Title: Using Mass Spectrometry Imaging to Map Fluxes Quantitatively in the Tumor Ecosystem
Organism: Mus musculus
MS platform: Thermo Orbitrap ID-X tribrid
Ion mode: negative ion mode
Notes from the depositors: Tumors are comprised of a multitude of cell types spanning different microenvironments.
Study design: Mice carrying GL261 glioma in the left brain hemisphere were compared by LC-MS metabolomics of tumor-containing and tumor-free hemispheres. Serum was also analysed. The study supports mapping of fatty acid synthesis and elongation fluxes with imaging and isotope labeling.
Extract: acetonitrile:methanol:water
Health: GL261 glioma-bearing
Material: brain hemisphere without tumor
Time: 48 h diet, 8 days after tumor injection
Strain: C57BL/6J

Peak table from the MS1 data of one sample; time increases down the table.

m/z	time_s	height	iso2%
115.040	645	2.2e3	-
274.877	645	2.1e3	-
116.035	645	2.1e3	-
77.970	645	1.9e3	-
117.019	645	1.8e3	-
111.009	645	1.8e3	-
97.041	645	1.6e3	-
149.047	645	1.6e3	-
129.092	645	1.3e3	-
392.877	647	2.3e4	-
133.014	647	6.5e3	-
270.813	647	5.3e3	-
96.960	647	4.5e3	-
88.988	647	3.9e3	-
200.953	647	2.9e3	-
96.009	647	2.7e3	-
216.934	647	2.2e3	-
242.978	647	2.2e3	-
256.947	647	1.8e3	-
96.985	647	1.7e3	-
173.009	647	1.4e3	-
100.986	649	7.5e3	-
94.990	649	6.6e3	-
90.971	649	5.8e3	-
158.950	649	5.4e3	-
107.934	649	4.8e3	-
111.020	649	2.2e3	-
142.051	649	2.0e3	-
102.020	649	1.8e3	-
592.831	649	1.8e3	-
636.849	649	1.5e3	-
95.025	649	1.5e3	-
166.054	651	7.7e3	-
93.000	651	5.7e3	-
102.056	651	3.7e3	-
121.029	651	3.4e3	-
130.087	651	3.3e3	-
434.833	651	2.5e3	-
351.311	651	2.3e3	-
748.776	651	2.2e3	-
568.840	651	1.5e3	-
91.030	651	1.2e3	-
234.920	653	8.6e3	-
572.812	653	7.8e3	-
570.849	653	7.6e3	-
549.850	653	4.9e3	-
594.794	653	3.2e3	-
470.855	653	2.0e3	-
94.030	653	1.3e3	-
313.900	653	1.3e3	-
548.867	655	2.4e4	-
121.041	655	3.6e3	-
91.040	655	3.6e3	-
82.030	655	2.1e3	-
117.019	655	2.0e3	-
482.845	655	1.9e3	-
527.889	655	1.5e3	-
331.911	655	1.3e3	-
98.025	657	4.5e3	-
154.947	657	2.6e3	-
93.009	657	2.5e3	-
372.867	657	2.0e3	-
242.932	657	1.3e3	-
138.935	659	5.8e3	-
96.970	659	4.3e3	-
75.009	659	3.8e3	-
142.051	659	1.9e3	-
143.108	659	1.3e3	-
95.980	661	8.7e3	-
87.003	661	2.6e3	-
97.041	661	2.0e3	-
78.967	661	1.7e3	-
110.025	661	1.6e3	-
114.936	661	1.4e3	-
90.971	663	5.0e3	-
125.900	663	4.6e3	-
107.934	663	4.5e3	-
102.056	663	4.0e3	-
145.098	663	2.8e3	-
74.025	663	2.5e3	-
93.035	663	1.9e3	-
567.884	663	1.6e3	-
134.047	665	5.3e3	-
116.072	665	2.6e3	-
116.035	665	2.2e3	-
408.889	665	1.7e3	-
175.961	667	5.7e3	-
111.020	667	1.9e3	-
724.831	669	3.1e3	-
179.056	669	2.5e3	-
394.874	669	2.3e3	-
93.009	669	2.2e3	-
129.056	669	1.6e3	-
252.934	671	2.0e4	-
312.901	671	1.2e4	-
330.911	671	1.1e4	-
294.890	671	8.0e3	-
83.025	671	6.3e3	-
75.962	671	5.3e3	-
173.496	671	5.3e3	-
77.970	671	2.0e3	-
115.040	671	1.7e3	-
118.918	671	1.6e3	-
236.105	671	1.5e3	-
474.825	671	1.3e3	-
568.824	671	1.3e3	-
88.040	673	6.3e3	-
93.019	673	5.7e3	-
80.965	673	3.0e3	-
116.035	673	1.9e3	-
116.959	673	1.9e3	-
564.841	673	1.4e3	-
87.009	675	5.4e3	-
212.913	675	5.0e3	-
121.029	675	3.2e3	-
82.030	675	1.7e3	-
107.934	677	4.8e3	-
91.040	677	3.8e3	-
87.003	677	2.8e3	-
234.918	677	2.6e3	-
94.001	677	2.2e3	-
74.994	677	1.4e3	-
149.047	677	1.3e3	-
98.025	679	4.4e3	-
92.025	679	4.1e3	-
91.030	679	1.6e3	-
194.906	681	2.5e4	-
116.927	681	4.1e3	-
117.929	681	3.8e3	-
121.029	681	3.6e3	-
154.947	681	3.3e3	-
111.009	681	1.9e3	-
178.051	683	4.1e3	-
93.009	683	2.4e3	-
129.019	683	1.6e3	-
143.108	683	1.4e3	-
350.914	685	1.2e4	-
234.920	685	9.2e3	-
125.900	685	5.0e3	-
162.982	685	2.5e3	-
117.019	685	1.9e3	-
134.047	687	5.5e3	-
372.890	687	5.4e3	-
144.975	687	4.5e3	-
173.104	687	4.4e3	-
99.020	687	4.3e3	-
746.809	687	2.1e3	-
655.867	687	2.1e3	-
410.849	687	2.0e3	-
590.824	687	1.7e3	-
131.082	687	1.7e3	-
149.047	687	1.6e3	-
114.019	687	1.5e3	-
374.907	687	1.3e3	-
83.025	689	6.3e3	-
85.030	689	4.6e3	-
549.849	689	4.3e3	-
96.970	689	4.2e3	-
102.056	689	3.8e3	-
724.830	689	3.3e3	-
148.040	689	3.2e3	-
215.937	689	2.0e3	-
179.056	689	2.0e3	-
218.921	689	1.9e3	-
806.830	689	1.5e3	-
253.934	689	1.3e3	-
107.934	691	4.8e3	-
632.778	691	2.2e3	-
87.045	691	2.1e3	-
127.015	691	1.6e3	-
584.939	693	2.1e3	-
97.041	693	1.9e3	-
105.044	693	1.7e3	-
87.009	695	5.7e3	-
88.040	697	8.2e3	-
116.072	697	2.1e3	-
125.900	698	5.1e3	-
144.975	698	4.5e3	-
142.051	698	2.2e3	-
117.019	698	1.8e3	-
88.004	698	1.3e3	-
90.971	700	6.7e3	-
138.935	700	5.8e3	-
102.056	700	3.8e3	-
75.009	700	3.7e3	-
121.029	700	3.6e3	-
87.003	700	2.5e3	-
124.040	700	2.4e3	-
77.970	700	2.3e3	-
760.900	702	2.9e3	-
584.937	702	2.1e3	-
748.778	702	1.7e3	-
294.179	702	1.4e3	-
770.757	702	1.4e3	-
74.025	704	2.6e3	-
133.014	706	8.9e3	-
195.906	706	5.2e3	-
96.970	706	4.3e3	-
91.040	706	4.2e3	-
172.958	706	4.0e3	-
114.934	706	3.1e3	-
142.051	706	2.6e3	-
93.009	706	2.5e3	-
115.040	706	2.3e3	-
403.832	706	1.6e3	-
128.035	708	1.5e4	-
157.123	708	5.5e3	-
230.914	708	4.3e3	-
99.020	708	4.2e3	-
130.087	708	3.1e3	-
560.839	708	2.7e3	-
171.139	708	1.8e3	-
549.871	708	1.5e3	-
768.797	708	1.4e3	-
94.990	710	8.0e3	-
100.986	710	7.7e3	-
166.054	710	6.4e3	-
98.025	710	4.8e3	-
77.970	710	2.3e3	-
127.897	710	2.1e3	-
102.056	712	3.9e3	-
117.019	712	2.3e3	-
93.018	712	1.3e3	-
234.920	714	7.2e3	-
162.982	714	2.8e3	-
135.045	714	2.1e3	-
116.959	714	1.9e3	-
113.036	714	1.8e3	-
352.893	714	1.7e3	-
659.813	714	1.5e3	-
109.041	714	1.4e3	-
100.986	716	7.5e3	-
724.830	716	3.4e3	-
564.840	716	1.4e3	-
610.797	716	1.3e3	-
86.975	718	1.8e4	-
94.990	718	6.1e3	-
83.025	718	5.9e3	-
87.003	720	2.3e3	-
111.020	720	1.9e3	-
125.024	720	1.4e3	-
106.965	720	1.4e3	-
87.009	722	6.0e3	-
173.496	722	5.0e3	-
125.900	722	4.8e3	-
75.009	722	3.4e3	-
96.960	722	2.5e3	-
82.030	722	2.4e3	-
91.040	724	4.3e3	-
113.024	724	1.4e3	-
138.935	726	5.1e3	-
96.977	728	6.2e3	-
93.009	728	2.8e3	-
92.022	730	9.3e3	-
83.025	730	6.7e3	-
93.019	730	5.9e3	-
121.041	730	4.2e3	-
102.056	730	4.0e3	-
130.087	730	3.6e3	-
80.965	730	3.4e3	-
116.035	730	2.4e3	-
94.001	730	2.3e3	-
101.061	730	2.1e3	-
135.045	730	2.0e3	-
80.963	730	2.0e3	-
95.025	730	1.6e3	-
110.025	730	1.5e3	-
155.002	730	1.5e3	-
239.140	730	1.5e3	-
452.856	730	1.3e3	-
175.960	732	7.5e3	-
148.040	732	3.3e3	-
127.897	732	2.1e3	-
760.903	732	2.0e3	-
114.020	732	1.8e3	-
94.998	732	1.4e3	-
100.040	734	1.9e3	-
114.056	734	1.3e3	-
83.025	736	6.9e3	-
116.934	736	1.3e3	-
234.936	738	1.5e4	-
126.905	738	1.3e4	-
414.859	738	8.8e3	-
166.054	738	6.6e3	-
138.935	738	5.7e3	-
256.906	738	5.6e3	-
144.975	738	5.4e3	-
235.954	738	2.5e3	-
87.003	738	2.3e3	-
570.832	738	1.4e3	-
276.911	738	1.3e3	-
88.040	740	6.6e3	-
158.950	740	5.4e3	-
594.794	740	3.2e3	-
388.868	740	2.8e3	-
117.019	740	2.8e3	-
200.953	740	2.6e3	-
114.936	740	2.0e3	-
256.947	740	1.9e3	-
194.869	740	1.4e3	-
95.980	742	9.2e3	-
116.928	742	6.3e3	-
125.900	742	5.7e3	-
107.934	742	5.6e3	-
91.040	742	3.8e3	-
121.041	742	3.4e3	-
571.830	742	2.6e3	-
724.831	744	3.1e3	-
82.030	744	2.4e3	-
746.812	744	2.2e3	-
350.914	746	8.7e3	-
234.920	746	8.2e3	-
331.911	746	1.4e3	-
154.947	748	3.7e3	-
90.010	748	1.5e3	-
87.009	750	6.3e3	-
107.934	750	5.9e3	-
130.087	750	3.9e3	-
75.009	750	3.8e3	-
87.004	750	2.9e3	-
312.913	750	1.8e3	-
85.030	752	4.5e3	-
77.970	752	2.3e3	-
114.936	752	2.2e3	-
116.964	752	1.3e3	-
92.025	753	3.9e3	-
84.009	753	1.4e3	-
105.936	755	1.3e4	-
107.934	757	5.8e3	-
726.794	757	1.6e3	-
137.036	757	1.4e3	-
272.924	757	1.3e3	-
196.867	757	1.3e3	-
99.926	759	7.9e3	-
93.019	759	5.4e3	-
121.029	759	3.6e3	-
117.929	759	3.5e3	-
195.906	759	2.3e3	-
143.071	759	1.6e3	-
179.056	761	2.2e3	-
115.040	761	2.0e3	-
94.030	761	1.6e3	-
125.900	763	7.5e3	-
144.975	763	5.1e3	-
82.030	763	1.8e3	-
768.794	763	1.5e3	-
90.971	765	6.7e3	-
93.019	765	4.8e3	-
178.051	765	4.6e3	-
549.851	765	2.3e3	-
105.044	765	1.9e3	-
101.024	767	1.8e4	-
123.902	767	1.6e4	-
88.040	767	7.6e3	-
374.879	767	7.5e3	-
166.054	767	7.2e3	-
83.025	767	6.2e3	-
87.009	767	6.1e3	-
134.047	767	5.8e3	-
96.977	767	5.1e3	-
96.970	767	4.6e3	-
75.009	767	3.6e3	-
96.960	767	2.9e3	-
200.953	767	2.0e3	-
122.025	767	1.5e3	-
483.848	767	1.3e3	-
131.998	767	1.3e3	-
94.980	769	1.7e4	-
436.841	769	4.0e3	-
394.872	769	3.0e3	-
746.814	769	2.3e3	-
93.009	769	2.3e3	-
97.041	769	2.3e3	-
116.072	769	2.2e3	-
572.825	769	1.8e3	-
410.859	769	1.8e3	-
132.868	769	1.3e3	-
559.855	771	1.4e3	-
396.861	773	2.3e3	-
144.975	775	9.2e3	-
274.916	775	3.5e3	-
94.993	777	6.2e3	-
92.025	777	5.0e3	-
96.977	777	4.7e3	-
80.965	777	2.8e3	-
394.884	779	2.0e4	-
166.957	779	8.1e3	-
90.971	779	7.4e3	-
592.830	779	3.8e3	-
278.887	779	3.5e3	-
276.911	779	1.5e3	-
189.077	779	1.4e3	-
91.021	781	2.3e4	-
416.867	781	1.3e4	-
162.960	781	6.0e3	-
173.496	781	4.4e3	-
614.812	781	2.6e3	-
254.930	781	1.5e3	-
122.967	783	1.1e4	-
438.849	783	1.0e4	-
